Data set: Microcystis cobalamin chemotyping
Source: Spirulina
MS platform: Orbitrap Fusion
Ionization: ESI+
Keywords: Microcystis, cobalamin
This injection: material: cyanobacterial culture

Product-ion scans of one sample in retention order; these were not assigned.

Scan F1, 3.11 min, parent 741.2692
strong (>30%): 238.093 239.096
medium (5-30%): 220.083 221.086 240.098 355.149 387.175
weak (<5%): 180.065 418.218

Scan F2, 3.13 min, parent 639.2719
strong (>30%): 127.087 155.081 238.093
medium (5-30%): 70.066 220.082 239.096 270.144
weak (<5%): 56.015 116.071 213.122 418.676

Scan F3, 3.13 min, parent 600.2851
strong (>30%): 75.045 101.060 120.066
medium (5-30%): 73.065 74.061 85.029 97.065 102.055 111.081 113.060 115.075 139.075 144.065 157.086 171.101 176.092 189.112 266.123

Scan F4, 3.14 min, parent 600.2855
strong (>30%): 75.045 120.066
medium (5-30%): 73.065 74.061 85.029 101.060 102.055 113.060 115.076 129.054 139.075 144.066 157.086 171.101 176.092 189.112 248.113 266.122

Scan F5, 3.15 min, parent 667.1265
strong (>30%): 112.051 136.062
medium (5-30%): 97.029 262.990 336.218 348.069 497.270
weak (<5%): 70.914 82.889 82.894

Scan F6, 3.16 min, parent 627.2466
strong (>30%): 535.199 627.247
medium (5-30%): 373.146 536.202
weak (<5%): 60.008 91.058 96.061 130.943 140.168 239.095 367.410 616.022

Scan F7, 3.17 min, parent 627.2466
strong (>30%): 535.200 627.247
medium (5-30%): 81.034 91.058 167.055 223.062 225.041 373.147 382.420 513.707
weak (<5%): 89.878

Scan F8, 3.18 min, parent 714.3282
strong (>30%): 133.061 217.082 234.108
medium (5-30%): 74.061 75.045 85.029 97.065 101.060 113.060 115.075 130.087 199.071 216.098 241.081 258.108 276.118 290.134 326.134

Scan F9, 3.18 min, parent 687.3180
strong (>30%): 74.061 207.097
medium (5-30%): 73.065 75.045 91.058 97.065 98.060 101.060 106.050 113.060 115.075 157.086 189.087 231.097 249.108 263.123 299.124 361.026

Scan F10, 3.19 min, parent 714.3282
strong (>30%): 133.061 217.082 234.108
medium (5-30%): 74.061 75.045 97.065 101.060 113.060 115.075 130.086 145.097 173.092 216.098 241.081 248.123 258.109 290.134 378.294

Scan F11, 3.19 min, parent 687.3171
strong (>30%): 74.061 189.087 207.097
medium (5-30%): 73.065 75.045 85.029 98.060 101.060 106.050 113.060 115.075 157.086 171.101 213.087 231.097 249.107 263.123 299.124

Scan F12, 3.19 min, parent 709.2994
strong (>30%): 229.079 503.210
medium (5-30%): 302.143 336.198 375.136 521.195
weak (<5%): 56.053 62.934 94.123

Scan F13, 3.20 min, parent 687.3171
strong (>30%): 74.061 189.087 207.097
medium (5-30%): 73.065 75.045 98.061 101.060 106.050 113.060 115.075 157.086 171.101 189.112 213.087 231.097 249.107 263.123 361.028

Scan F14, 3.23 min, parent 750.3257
strong (>30%): 298.137 444.195
medium (5-30%): 254.111 299.139 445.198 475.181 590.253
weak (<5%): 591.258 750.328

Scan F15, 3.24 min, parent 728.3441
strong (>30%): 173.128 201.123
medium (5-30%): 85.029 131.070 175.108 202.126 215.139 276.155 283.164
weak (<5%): 111.044 150.055 161.081 174.132 225.123 239.139 243.134 265.154 368.181

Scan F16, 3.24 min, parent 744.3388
strong (>30%): 87.044 175.107 191.102 203.102 292.148
medium (5-30%): 85.029 130.086 150.055 157.097 185.091 227.102 230.113 245.113 251.103 274.138 322.139 340.150 384.176

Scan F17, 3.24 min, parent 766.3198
strong (>30%): 314.107 314.133 460.169 475.177 606.235
medium (5-30%): 58.919 67.083 243.095 270.106 273.143 288.087 315.107 329.121 607.243 687.576

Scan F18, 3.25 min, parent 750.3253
strong (>30%): 298.137 444.195
medium (5-30%): 254.111 445.199 590.256
weak (<5%): 151.085 298.171 299.141 445.364 475.178 498.070 732.645

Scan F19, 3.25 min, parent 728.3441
strong (>30%): 173.128 201.123
medium (5-30%): 85.029 131.070 150.055 174.132 175.107 215.139 276.156
weak (<5%): 72.081 161.081 243.133 265.154 267.134 283.165 318.166 518.340 674.068

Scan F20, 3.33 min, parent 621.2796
strong (>30%): 186.106 230.096
medium (5-30%): 60.081 127.033 188.933 190.125 246.134 356.747 572.852 577.289
weak (<5%): 87.993

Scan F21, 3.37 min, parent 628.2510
strong (>30%): 191.024 523.175 541.183
medium (5-30%): 91.058 207.020 228.976 250.099 355.071 356.070 357.152 365.753 395.125 507.177 541.051 542.188 594.837
weak (<5%): 168.993 280.231

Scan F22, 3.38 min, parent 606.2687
strong (>30%): 127.032 228.116 416.221 544.267 562.279
medium (5-30%): 60.081 169.043 184.090 185.098 186.105 263.084 303.115 321.126 339.136 380.203 398.212 526.259 563.281

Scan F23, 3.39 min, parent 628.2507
strong (>30%): 191.025 541.182
medium (5-30%): 250.098 357.151 395.124 507.179 523.171 525.190 542.184
weak (<5%): 55.982 117.026 161.985 207.019 271.748 341.158 381.149 508.181

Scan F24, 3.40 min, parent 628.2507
strong (>30%): 191.025 541.182
medium (5-30%): 250.098 357.151 507.176 523.171 525.186 542.185
weak (<5%): 207.019 236.100 379.131 395.124 497.447 507.741 508.176 524.176 526.194 628.251

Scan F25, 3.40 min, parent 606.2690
strong (>30%): 127.032 228.116 416.222 544.267 562.279
medium (5-30%): 60.081 169.043 184.090 185.098 186.106 263.084 303.115 321.126 339.137 380.199 398.211 526.256 563.282

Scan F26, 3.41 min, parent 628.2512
strong (>30%): 191.024 541.182
medium (5-30%): 223.061 250.099 285.009 357.152 415.141 507.177 523.171 525.185 542.185
weak (<5%): 69.041 89.949 91.057 98.065 109.929 246.222 299.063

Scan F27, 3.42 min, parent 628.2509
strong (>30%): 191.024 541.183
medium (5-30%): 84.941 208.089 245.113 250.098 355.069 357.275 381.153 507.179 514.068 523.171 542.186 569.179

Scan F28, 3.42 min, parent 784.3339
strong (>30%): 147.076 211.107 213.087 229.118 257.113 332.145
medium (5-30%): 85.029 85.119 131.070 142.050 185.092 201.776 239.101 261.269 272.223 336.116 336.149 624.835

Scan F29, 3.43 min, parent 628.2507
strong (>30%): 191.025 523.171 541.181
medium (5-30%): 250.099 355.069 357.151 359.030 381.150 395.122 507.176 524.174 542.185 544.406
weak (<5%): 70.888 91.105 239.063

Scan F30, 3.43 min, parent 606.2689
strong (>30%): 127.032 185.098 186.106 228.116 544.268 562.279
medium (5-30%): 60.082 169.043 184.090 263.085 321.125 336.114 339.135 366.151 398.212 416.220 526.254 563.283

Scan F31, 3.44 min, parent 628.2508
strong (>30%): 191.025 523.171 541.182
medium (5-30%): 223.064 250.098 357.152 377.114 381.152 507.176 524.174 542.186
weak (<5%): 196.077 207.020 220.071 318.831 355.069 395.127 557.944

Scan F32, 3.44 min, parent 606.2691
strong (>30%): 127.033 185.098 186.106 228.116 544.268 562.279
medium (5-30%): 60.081 169.043 184.090 198.105 263.085 303.116 321.126 339.137 398.210 416.221 526.261 563.281

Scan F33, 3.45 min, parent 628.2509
strong (>30%): 191.025 523.172 541.182
medium (5-30%): 91.058 207.020 250.098 357.153 361.121 381.154 395.122 423.314 507.176 524.173 542.188
weak (<5%): 313.081 327.234 350.289 530.347

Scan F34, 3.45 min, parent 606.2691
strong (>30%): 127.033 185.099 228.116 544.269 562.278
medium (5-30%): 60.081 169.043 184.090 186.106 263.085 303.115 321.124 336.161 339.139 398.211 416.220 526.261 563.279

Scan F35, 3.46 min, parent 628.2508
strong (>30%): 191.025 523.172 541.182
medium (5-30%): 91.058 223.063 250.098 357.152 381.147 395.124 415.141 507.176 524.175 525.184 542.181
weak (<5%): 129.930 207.019 485.897 560.176

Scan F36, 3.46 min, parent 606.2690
strong (>30%): 185.098 228.116 562.279
medium (5-30%): 60.082 127.033 169.042 184.089 186.106 263.084 321.127 336.169 339.137 398.210 416.219 526.260 544.267 549.017 563.278

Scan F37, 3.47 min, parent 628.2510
strong (>30%): 191.025 541.182
medium (5-30%): 91.933 183.152 236.100 250.099 341.155 357.153 503.931 507.175 523.171 525.188 542.184

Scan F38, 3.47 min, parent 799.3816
strong (>30%): 175.107 254.149
medium (5-30%): 145.097 173.092 201.123 265.118 272.160 276.156 283.126 329.182 347.192 364.186 439.217 746.071
weak (<5%): 209.128 237.123 336.126 336.191

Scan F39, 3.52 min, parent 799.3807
strong (>30%): 173.128 201.123
medium (5-30%): 147.076 246.145 258.145 283.165 347.192 439.218
weak (<5%): 174.132 202.126 215.139 225.123 243.134 265.154 293.149 311.160 329.181 395.193

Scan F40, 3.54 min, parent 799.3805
strong (>30%): 173.128 201.123
medium (5-30%): 147.076 215.139 246.144 258.144 265.155 283.165 311.159 347.190 439.217
weak (<5%): 131.070 174.132 202.127 225.122 243.134 336.134 746.042

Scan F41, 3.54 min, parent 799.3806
strong (>30%): 173.128 201.123
medium (5-30%): 147.076 215.139 265.154 283.166 347.191 395.191 439.220 525.560 653.740
weak (<5%): 395.866

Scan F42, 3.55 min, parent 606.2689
strong (>30%): 127.032 228.116 562.278
medium (5-30%): 60.082 85.029 169.042 185.097 186.105 263.086 273.089 321.127 339.135 357.144 416.221 485.194 526.254 544.271 563.283

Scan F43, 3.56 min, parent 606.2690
strong (>30%): 127.032 562.277
medium (5-30%): 60.082 119.833 169.043 185.098 186.105 228.116 273.090 321.128 357.149 416.220 432.727 485.198 544.270 563.283
weak (<5%): 57.001

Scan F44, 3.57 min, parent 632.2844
strong (>30%): 185.098 442.237
medium (5-30%): 60.082 125.118 127.032 251.171 333.130 383.163 417.782 427.152 588.292 589.294 623.593

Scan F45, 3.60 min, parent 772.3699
strong (>30%): 175.108 191.102 203.102
medium (5-30%): 75.045 101.060 113.060 115.075 130.086 157.097 173.128 199.108 227.102 230.113 259.128 274.139 292.150 348.178 384.176

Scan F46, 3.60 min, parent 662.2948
strong (>30%): 472.247 618.305
medium (5-30%): 60.071 60.081 83.958 84.120 127.032 142.964 145.042 170.936 185.097 403.137 427.700 454.241 459.667 619.309

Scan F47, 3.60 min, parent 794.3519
strong (>30%): 314.131 460.189
medium (5-30%): 123.083 270.105 315.135 418.991 461.198 503.205 606.245
weak (<5%): 143.109 270.890 282.974 510.870 599.941 772.929 786.140

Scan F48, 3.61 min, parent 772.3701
strong (>30%): 175.108 191.103 203.102 230.113
medium (5-30%): 73.065 75.045 101.060 130.086 157.097 173.128 201.123 227.102 239.093 259.129 274.139 292.150 334.161 348.176

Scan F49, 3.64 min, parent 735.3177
strong (>30%): 74.061 182.081 283.128
medium (5-30%): 83.050 85.029 85.065 99.044 116.071 129.054 131.070 136.075 165.054 237.123 265.118 284.132 307.129 325.140 375.154

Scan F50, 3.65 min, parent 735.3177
strong (>30%): 74.061 182.081 283.128
medium (5-30%): 83.050 85.029 85.065 99.044 116.071 131.070 136.076 161.081 165.054 237.123 265.117 284.132 307.128 325.139 375.155

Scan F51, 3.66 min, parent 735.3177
strong (>30%): 74.061 182.081 283.129
medium (5-30%): 71.050 85.029 131.070 136.076 161.081 237.123 265.119 284.132 307.130 325.139 336.099 336.132 375.158
weak (<5%): 165.055 177.076

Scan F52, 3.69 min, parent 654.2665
strong (>30%): 231.057 551.203 567.198
medium (5-30%): 63.931 116.059 405.146 406.161 421.141 449.138 551.779 552.206 568.199 595.194 649.637

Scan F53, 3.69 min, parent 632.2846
strong (>30%): 185.098 383.162 427.153 442.237 588.295
medium (5-30%): 60.081 79.007 82.915 127.033 254.991 268.148 336.057 365.156 506.786

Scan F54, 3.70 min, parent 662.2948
strong (>30%): 618.305
medium (5-30%): 82.899 127.033 264.794 270.190 328.012 336.079 336.112 336.147 472.246 516.236 619.308
weak (<5%): 51.960

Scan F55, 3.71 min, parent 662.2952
strong (>30%): 618.304
medium (5-30%): 472.249 516.239 559.231 619.305
weak (<5%): 60.082 95.016 127.032 221.756 293.142 336.067 336.101 336.134 481.011

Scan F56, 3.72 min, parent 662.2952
strong (>30%): 618.305
medium (5-30%): 472.247 516.235 618.406 619.301
weak (<5%): 102.051 188.944 295.757 395.166 624.256

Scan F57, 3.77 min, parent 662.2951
strong (>30%): 472.246 618.305
medium (5-30%): 60.081 127.033 145.043 273.089 413.173 541.222 559.230 618.407 619.309
weak (<5%): 85.029 211.055 337.118 395.165 454.238 456.248 473.252

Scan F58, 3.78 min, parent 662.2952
strong (>30%): 618.305
medium (5-30%): 127.032 145.043 413.173 472.247 541.219 559.229 619.311
weak (<5%): 60.081 90.859 179.228 224.011 241.065 273.090 395.162 418.197 473.254

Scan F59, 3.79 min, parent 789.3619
strong (>30%): 159.076 169.133 197.128 286.176
medium (5-30%): 70.066 72.081 102.055 131.081 189.123 199.071 217.081 270.108 287.180 288.118 314.135 339.130 357.140 486.181

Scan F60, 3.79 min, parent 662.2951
strong (>30%): 618.305
medium (5-30%): 60.082 116.019 127.033 146.106 378.368 413.170 472.246 537.841 619.309
